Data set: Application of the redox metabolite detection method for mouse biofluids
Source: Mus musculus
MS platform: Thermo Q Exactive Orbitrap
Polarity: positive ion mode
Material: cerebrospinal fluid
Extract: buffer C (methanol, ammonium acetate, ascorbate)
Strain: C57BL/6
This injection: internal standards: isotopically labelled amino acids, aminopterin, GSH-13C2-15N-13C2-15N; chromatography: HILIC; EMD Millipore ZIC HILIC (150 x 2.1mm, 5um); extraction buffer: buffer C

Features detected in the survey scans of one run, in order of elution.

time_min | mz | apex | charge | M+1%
2.78 | 768.704 | 3.1e4 | - | -
2.78 | 186.185 | 3.1e4 | - | -
2.78 | 426.209 | 2.2e4 | - | -
2.81 | 289.102 | 9.9e4 | - | -
2.81 | 309.217 | 6.3e4 | - | -
2.81 | 217.107 | 4.3e4 | - | -
2.81 | 533.387 | 3.8e4 | - | -
2.81 | 126.102 | 3.4e4 | - | -
2.81 | 354.123 | 3.2e4 | - | -
2.81 | 98.071 | 3.1e4 | - | -
2.81 | 929.832 | 2.8e4 | - | -
2.81 | 122.096 | 2.8e4 | - | -
2.81 | 181.122 | 2.5e4 | - | -
2.81 | 296.123 | 2.4e4 | - | -
2.81 | 157.122 | 2.2e4 | - | -
2.83 | 297.108 | 1.1e5 | - | -
2.83 | 116.016 | 6.3e4 | - | -
2.83 | 343.077 | 4.9e4 | - | -
2.83 | 197.092 | 4.6e4 | - | -
2.83 | 229.070 | 4.1e4 | - | -
2.83 | 197.154 | 2.6e4 | - | -
2.83 | 79.021 | 2.2e4 | - | -
2.86 | 214.253 | 3.5e4 | - | -
2.86 | 183.113 | 2.7e4 | - | -
2.88 | 133.086 | 6.7e4 | - | -
2.88 | 142.050 | 4.1e4 | - | -
2.88 | 148.060 | 3.1e4 | - | -
2.88 | 171.076 | 2.9e4 | - | -
2.88 | 370.431 | 2.5e4 | - | -
2.91 | 223.092 | 1.1e5 | - | -
2.91 | 258.070 | 7.1e4 | - | -
2.91 | 190.144 | 4.8e4 | - | -
2.91 | 244.021 | 4.2e4 | - | -
2.91 | 269.074 | 3.9e4 | - | -
2.91 | 291.252 | 3.7e4 | - | -
2.91 | 326.378 | 3.3e4 | - | -
2.91 | 556.441 | 3.1e4 | - | -
2.91 | 334.338 | 3.0e4 | - | -
2.91 | 173.119 | 3.0e4 | - | -
2.91 | 154.097 | 3.0e4 | - | -
2.91 | 759.220 | 2.9e4 | - | -
2.91 | 193.159 | 2.7e4 | - | -
2.91 | 236.112 | 2.6e4 | - | -
2.91 | 275.258 | 2.6e4 | - | -
2.93 | 311.115 | 6.5e4 | - | -
2.93 | 308.134 | 5.2e4 | - | -
2.93 | 283.092 | 4.7e4 | - | -
2.93 | 142.086 | 2.8e4 | - | -
2.93 | 214.071 | 2.8e4 | - | -
2.93 | 195.185 | 2.5e4 | - | -
2.93 | 124.039 | 2.4e4 | - | -
2.96 | 251.102 | 3.0e4 | - | -
2.96 | 281.149 | 2.3e4 | - | -
2.98 | 116.071 | 3.7e4 | - | -
2.98 | 206.139 | 3.4e4 | - | -
2.98 | 510.311 | 3.2e4 | - | -
2.98 | 126.055 | 3.2e4 | - | -
2.98 | 111.117 | 2.3e4 | - | -
3.01 | 355.097 | 4.2e4 | - | -
3.01 | 299.087 | 3.9e4 | - | -
3.01 | 501.135 | 3.8e4 | - | -
3.01 | 208.191 | 3.4e4 | - | -
3.01 | 357.129 | 3.4e4 | - | -
3.01 | 128.034 | 3.3e4 | - | -
3.01 | 180.159 | 3.2e4 | - | -
3.01 | 156.029 | 2.8e4 | - | -
3.01 | 792.705 | 2.3e4 | - | -
3.01 | 109.101 | 2.2e4 | - | -
3.03 | 156.065 | 1.1e5 | - | -
3.03 | 271.092 | 7.7e4 | - | -
3.03 | 415.042 | 7.3e4 | - | -
3.03 | 176.055 | 6.8e4 | - | -
3.03 | 246.058 | 3.9e4 | - | -
3.03 | 112.087 | 3.5e4 | - | -
3.03 | 190.097 | 3.5e4 | - | -
3.03 | 235.107 | 3.4e4 | - | -
3.03 | 157.982 | 3.2e4 | - | -
3.03 | 476.321 | 3.1e4 | - | -
3.03 | 158.045 | 3.1e4 | - | -
3.03 | 150.112 | 2.8e4 | - | -
3.03 | 621.438 | 2.7e4 | - | -
3.06 | 196.060 | 1.1e5 | - | -
3.06 | 289.055 | 5.9e4 | - | -
3.06 | 268.129 | 4.4e4 | - | -
3.06 | 186.196 | 2.7e4 | - | -
3.08 | 99.055 | 3.7e4 | - | -
3.08 | 139.018 | 3.7e4 | - | -
3.08 | 381.113 | 3.5e4 | - | -
3.08 | 72.081 | 3.2e4 | - | -
3.08 | 220.071 | 3.0e4 | - | -
3.08 | 521.381 | 2.6e4 | - | -
3.08 | 91.054 | 2.5e4 | - | -
3.08 | 277.237 | 2.5e4 | - | -
3.11 | 208.154 | 1.0e5 | - | -
3.11 | 346.076 | 9.3e4 | - | -
3.11 | 128.051 | 5.9e4 | - | -
3.11 | 358.979 | 4.8e4 | - | -
3.11 | 118.050 | 3.7e4 | - | -
3.11 | 103.956 | 3.6e4 | - | -
3.11 | 162.099 | 3.3e4 | - | -
3.11 | 185.201 | 2.4e4 | - | -
3.11 | 280.162 | 2.2e4 | - | -
3.13 | 360.977 | 3.4e4 | - | -
3.13 | 202.107 | 3.3e4 | - | -
3.13 | 296.124 | 2.9e4 | - | -
3.13 | 760.218 | 2.3e4 | - | -
3.13 | 242.284 | 2.1e4 | - | -
3.16 | 211.071 | 2.8e4 | - | -
3.18 | 417.039 | 4.1e4 | - | -
3.18 | 79.021 | 3.7e4 | - | -
3.18 | 244.118 | 3.6e4 | - | -
3.18 | 127.050 | 3.5e4 | - | -
3.18 | 409.145 | 3.3e4 | - | -
3.18 | 243.097 | 2.8e4 | - | -
3.18 | 181.122 | 2.3e4 | - | -
3.18 | 229.199 | 2.2e4 | - | -
3.21 | 455.178 | 8.0e4 | - | -
3.21 | 327.118 | 7.9e4 | - | -
3.21 | 520.435 | 4.4e4 | - | -
3.21 | 305.303 | 3.3e4 | - | -
3.21 | 471.105 | 3.1e4 | - | -
3.21 | 682.596 | 2.9e4 | - | -
3.21 | 230.916 | 2.0e4 | - | -
3.23 | 188.128 | 7.0e4 | - | -
3.23 | 435.300 | 5.2e4 | - | -
3.23 | 124.112 | 4.6e4 | - | -
3.23 | 168.065 | 4.0e4 | - | -
3.23 | 124.052 | 3.2e4 | - | -
3.23 | 208.934 | 3.1e4 | - | -
3.23 | 216.050 | 2.9e4 | - | -
3.23 | 766.689 | 2.9e4 | - | -
3.23 | 322.910 | 2.0e4 | - | -
3.26 | 136.039 | 6.1e4 | - | -
3.26 | 242.102 | 4.4e4 | - | -
3.26 | 251.175 | 4.4e4 | - | -
3.26 | 265.191 | 3.6e4 | - | -
3.26 | 275.258 | 3.4e4 | - | -
3.26 | 183.101 | 3.1e4 | - | -
3.26 | 168.138 | 3.0e4 | - | -
3.26 | 489.360 | 2.7e4 | - | -
3.26 | 173.154 | 2.5e4 | - | -
3.28 | 268.175 | 6.5e4 | - | -
3.28 | 233.185 | 5.9e4 | - | -
3.28 | 175.048 | 5.3e4 | - | -
3.28 | 279.206 | 3.7e4 | - | -
3.28 | 245.099 | 3.5e4 | - | -
3.28 | 74.094 | 3.2e4 | - | -
3.28 | 177.066 | 3.1e4 | - | -
3.28 | 452.394 | 2.6e4 | - | -
3.28 | 280.104 | 2.4e4 | - | -
3.28 | 370.431 | 2.2e4 | - | -
3.31 | 141.066 | 5.5e4 | - | -
3.31 | 135.080 | 3.5e4 | - | -
3.31 | 220.182 | 3.2e4 | - | -
3.31 | 218.066 | 2.4e4 | - | -
3.33 | 144.927 | 6.0e4 | - | -
3.33 | 223.118 | 3.9e4 | - | -
3.33 | 125.096 | 3.8e4 | - | -
3.33 | 315.118 | 2.9e4 | - | -
3.33 | 245.113 | 2.9e4 | - | -
3.33 | 279.180 | 2.1e4 | - | -
3.36 | 201.087 | 3.2e4 | - | -
3.38 | 128.071 | 6.3e4 | - | -
3.38 | 335.084 | 6.1e4 | - | -
3.38 | 234.134 | 2.5e4 | - | -
3.38 | 369.351 | 2.5e4 | - | -
3.38 | 223.063 | 2.4e4 | - | -
3.41 | 227.064 | 5.4e4 | - | -
3.41 | 244.932 | 3.5e4 | - | -
3.41 | 177.055 | 3.4e4 | - | -
3.41 | 654.565 | 2.7e4 | - | -
3.41 | 865.800 | 2.4e4 | - | -
3.43 | 188.079 | 1.1e5 | - | -
3.43 | 184.108 | 8.6e4 | - | -
3.43 | 205.082 | 6.0e4 | - | -
3.43 | 171.185 | 4.1e4 | - | -
3.43 | 116.071 | 3.9e4 | - | -
3.43 | 269.113 | 3.5e4 | - | -
3.43 | 306.300 | 3.2e4 | - | -
3.43 | 284.124 | 3.0e4 | - | -
3.43 | 416.110 | 2.9e4 | - | -
3.43 | 149.013 | 2.5e4 | - | -
3.43 | 141.051 | 2.0e4 | - | -
3.46 | 187.071 | 7.8e4 | - | -
3.46 | 164.067 | 3.7e4 | - | -
3.46 | 225.196 | 2.8e4 | - | -
3.46 | 252.159 | 2.8e4 | - | -
3.46 | 185.056 | 2.4e4 | - | -
3.46 | 195.185 | 2.4e4 | - | -
3.46 | 405.299 | 2.3e4 | - | -
3.46 | 97.076 | 2.2e4 | - | -
3.48 | 436.096 | 4.3e4 | - | -
3.48 | 153.127 | 3.2e4 | - | -
3.48 | 261.120 | 2.4e4 | - | -
3.48 | 193.122 | 2.3e4 | - | -
3.51 | 417.376 | 2.8e4 | - | -
3.51 | 142.086 | 2.8e4 | - | -
3.51 | 369.092 | 2.6e4 | - | -
3.53 | 397.087 | 3.4e4 | - | -
3.53 | 332.999 | 2.6e4 | - | -
